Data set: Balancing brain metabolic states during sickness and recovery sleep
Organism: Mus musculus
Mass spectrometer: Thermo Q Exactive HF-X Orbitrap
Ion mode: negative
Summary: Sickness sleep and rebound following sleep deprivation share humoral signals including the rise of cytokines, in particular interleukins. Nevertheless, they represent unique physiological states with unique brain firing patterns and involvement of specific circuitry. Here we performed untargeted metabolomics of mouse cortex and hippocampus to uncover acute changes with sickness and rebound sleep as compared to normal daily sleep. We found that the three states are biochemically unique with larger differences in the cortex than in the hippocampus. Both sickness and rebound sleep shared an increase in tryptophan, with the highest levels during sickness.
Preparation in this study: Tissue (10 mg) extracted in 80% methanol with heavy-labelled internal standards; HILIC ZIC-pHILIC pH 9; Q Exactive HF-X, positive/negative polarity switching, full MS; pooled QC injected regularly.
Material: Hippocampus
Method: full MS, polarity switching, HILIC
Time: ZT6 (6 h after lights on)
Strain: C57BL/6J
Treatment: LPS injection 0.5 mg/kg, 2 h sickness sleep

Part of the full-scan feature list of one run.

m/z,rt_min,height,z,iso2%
115.004,2.67,3.7e5,-,-
106.050,2.69,2.8e5,-,-
117.056,2.71,2.5e6,1,-
91.022,2.74,4.5e6,-,-
101.061,2.74,4.1e6,-,-
166.994,2.74,1.4e6,-,-
154.087,2.74,1.1e6,-,-
241.072,2.74,7.7e5,2,-
279.163,2.74,4.5e5,-,-
147.067,2.76,2.0e6,-,-
116.934,2.76,5.7e5,-,-
164.083,2.76,4.0e5,-,-
248.080,2.80,2.3e6,1,-
293.179,2.80,3.2e5,-,-
339.200,2.82,3.5e5,1,-
275.169,2.82,2.7e5,-,-
120.057,2.84,3.1e6,-,-
133.052,2.84,3.1e6,-,-
147.067,2.84,1.9e6,-,-
110.036,2.84,1.6e6,-,-
138.067,2.84,1.5e6,-,-
81.046,2.84,1.5e6,-,-
159.068,2.84,1.4e6,-,-
123.067,2.84,8.3e5,-,-
524.278,2.84,7.2e5,1,-
146.036,2.84,4.7e5,-,-
152.046,2.84,3.8e5,-,-
110.025,2.84,3.3e5,-,-
119.036,2.84,3.1e5,-,-
147.031,2.84,2.7e5,-,-
114.936,2.87,1.3e6,-,-
121.052,2.89,3.5e6,-,-
131.036,2.89,3.4e6,1,14
130.041,2.89,3.3e6,1,5
163.062,2.89,2.9e6,1,-
105.046,2.89,2.9e6,-,-
147.068,2.89,2.7e6,1,-
186.078,2.89,2.7e6,1,4
118.041,2.89,2.4e6,-,-
171.068,2.89,2.3e6,1,5
148.052,2.89,2.2e6,1,-
157.052,2.89,2.2e6,1,-
134.036,2.89,2.2e6,1,-
159.068,2.89,2.0e6,-,-
172.063,2.89,1.8e6,1,19
122.036,2.89,1.8e6,-,-
150.067,2.89,1.6e6,-,-
112.985,2.89,1.5e6,-,-
198.078,2.89,1.5e6,-,-
107.025,2.89,1.3e6,-,-
144.057,2.89,1.3e6,-,-
146.072,2.89,1.3e6,-,-
173.083,2.89,1.2e6,-,-
135.068,2.89,1.2e6,-,-
213.089,2.89,1.2e6,-,-
162.067,2.89,1.2e6,-,-
161.083,2.89,1.1e6,-,-
175.062,2.89,1.1e6,-,-
162.078,2.89,1.1e6,-,-
177.078,2.89,1.1e6,-,-
96.057,2.89,1.0e6,-,-
225.089,2.89,1.0e6,-,-
174.078,2.89,1.0e6,-,-
108.057,2.89,1.0e6,-,-
311.169,2.89,9.4e5,1,-
134.072,2.89,8.7e5,-,-
200.094,2.89,8.7e5,-,-
189.078,2.89,8.7e5,-,-
325.184,2.89,8.3e5,1,-
149.047,2.89,8.1e5,-,-
148.063,2.89,8.1e5,-,-
134.060,2.89,8.0e5,-,-
184.063,2.89,7.7e5,-,-
216.089,2.89,7.3e5,-,-
480.309,2.89,6.9e5,1,-
185.083,2.89,6.1e5,-,-
248.582,2.89,6.1e5,-,-
119.061,2.89,5.9e5,-,-
500.278,2.89,5.9e5,1,-
190.073,2.89,5.8e5,-,-
107.038,2.89,5.8e5,-,-
202.073,2.89,5.8e5,-,-
187.062,2.89,5.5e5,-,-
210.078,2.89,5.5e5,-,-
212.094,2.89,5.4e5,-,-
108.040,2.89,5.3e5,-,-
156.057,2.89,5.2e5,-,-
165.078,2.89,5.2e5,-,-
239.105,2.89,5.1e5,-,-
204.089,2.89,5.0e5,-,-
196.063,2.89,4.8e5,-,-
227.105,2.89,4.8e5,-,-
183.067,2.89,4.6e5,-,-
201.089,2.89,4.6e5,-,-
158.072,2.89,4.4e5,-,-
297.153,2.89,4.4e5,-,-
237.089,2.89,4.3e5,-,-
135.056,2.89,4.2e5,-,-
110.044,2.89,4.2e5,-,-
211.074,2.89,4.1e5,-,-
214.073,2.89,4.0e5,-,-
142.041,2.89,4.0e5,-,-
169.052,2.89,3.7e5,-,-
160.051,2.89,3.7e5,-,-
179.094,2.89,3.6e5,-,-
191.094,2.89,3.6e5,-,-
187.074,2.89,3.5e5,-,-
199.074,2.89,3.4e5,-,-
228.089,2.89,3.4e5,-,-
151.062,2.89,3.3e5,-,-
243.100,2.89,3.2e5,-,-
230.104,2.89,3.0e5,-,-
119.025,2.89,3.0e5,-,-
127.051,2.89,3.0e5,-,-
200.058,2.89,2.9e5,-,-
155.036,2.89,2.9e5,-,-
176.083,2.89,2.9e5,-,-
252.100,2.89,2.8e5,-,-
189.089,2.89,2.8e5,-,-
143.036,2.89,2.8e5,-,-
240.100,2.89,2.8e5,-,-
224.094,2.89,2.7e5,-,-
255.100,2.89,2.6e5,-,-
92.025,2.91,4.1e6,-,-
135.945,2.91,3.1e6,-,-
133.992,2.91,1.9e6,-,-
124.051,2.91,1.7e6,-,-
190.054,2.91,1.5e6,1,-
265.148,2.91,1.4e6,1,-
137.940,2.91,1.2e6,-,-
87.009,2.91,1.2e6,-,-
116.025,2.91,9.7e5,-,-
103.040,2.91,9.5e5,-,-
478.294,2.91,8.1e5,-,-
93.009,2.91,7.8e5,-,-
126.031,2.91,6.7e5,-,-
161.047,2.91,5.7e5,-,-
239.140,2.91,5.4e5,-,-
136.991,2.91,5.1e5,-,-
173.047,2.91,5.0e5,-,-
138.031,2.91,4.6e5,-,-
135.031,2.91,4.4e5,-,-
97.004,2.91,3.7e5,-,-
123.020,2.91,3.3e5,-,-
80.965,2.91,3.3e5,-,-
111.056,2.93,1.8e6,-,-
68.014,2.93,1.6e6,-,-
208.065,2.93,1.6e6,-,-
76.988,2.93,1.4e6,-,-
82.030,2.93,1.4e6,-,-
99.020,2.93,1.4e6,-,-
108.020,2.93,1.2e6,-,-
95.025,2.93,1.2e6,-,-
66.010,2.93,1.1e6,-,-
104.025,2.93,1.1e6,-,-
65.998,2.93,9.4e5,-,-
69.009,2.93,9.2e5,-,-
86.025,2.93,9.1e5,-,-
114.020,2.93,5.6e5,-,-
98.025,2.93,5.5e5,-,-
67.030,2.93,5.1e5,-,-
112.999,2.93,3.5e5,-,-
150.031,2.93,3.2e5,-,-
96.009,2.93,3.0e5,-,-
98.036,2.93,2.8e5,-,-
143.035,2.95,3.3e6,-,-
435.252,2.95,2.9e6,1,-
110.976,2.95,2.4e6,-,-
469.100,2.95,2.1e6,-,-
582.342,2.95,1.9e6,1,-
452.278,2.95,1.7e6,-,-
494.325,2.95,1.4e6,-,-
584.357,2.95,1.3e6,1,-
261.134,2.95,1.3e6,-,-
308.163,2.95,1.3e6,-,-
71.014,2.95,1.2e6,-,-
226.108,2.95,1.1e6,-,-
359.030,2.95,9.4e5,-,-
437.267,2.95,8.5e5,-,-
158.046,2.95,8.4e5,-,-
188.094,2.95,6.1e5,-,-
273.091,2.95,5.7e5,-,-
175.072,2.95,5.5e5,-,-
372.179,2.95,5.4e5,-,-
159.102,2.95,5.1e5,-,-
468.104,2.95,4.7e5,-,-
451.090,2.95,4.5e5,-,-
158.082,2.95,4.3e5,-,-
157.050,2.95,4.1e5,-,-
463.283,2.95,3.4e5,-,-
223.074,2.95,3.2e5,-,-
156.030,2.95,2.8e5,-,-
152.996,2.95,2.8e5,-,-
185.045,2.95,2.6e5,-,-
101.061,2.97,4.0e6,-,-
133.051,2.97,3.3e6,-,-
115.040,2.97,3.1e6,-,-
111.009,2.97,2.6e6,-,-
275.088,2.97,2.6e6,-,-
134.047,2.97,2.3e6,-,-
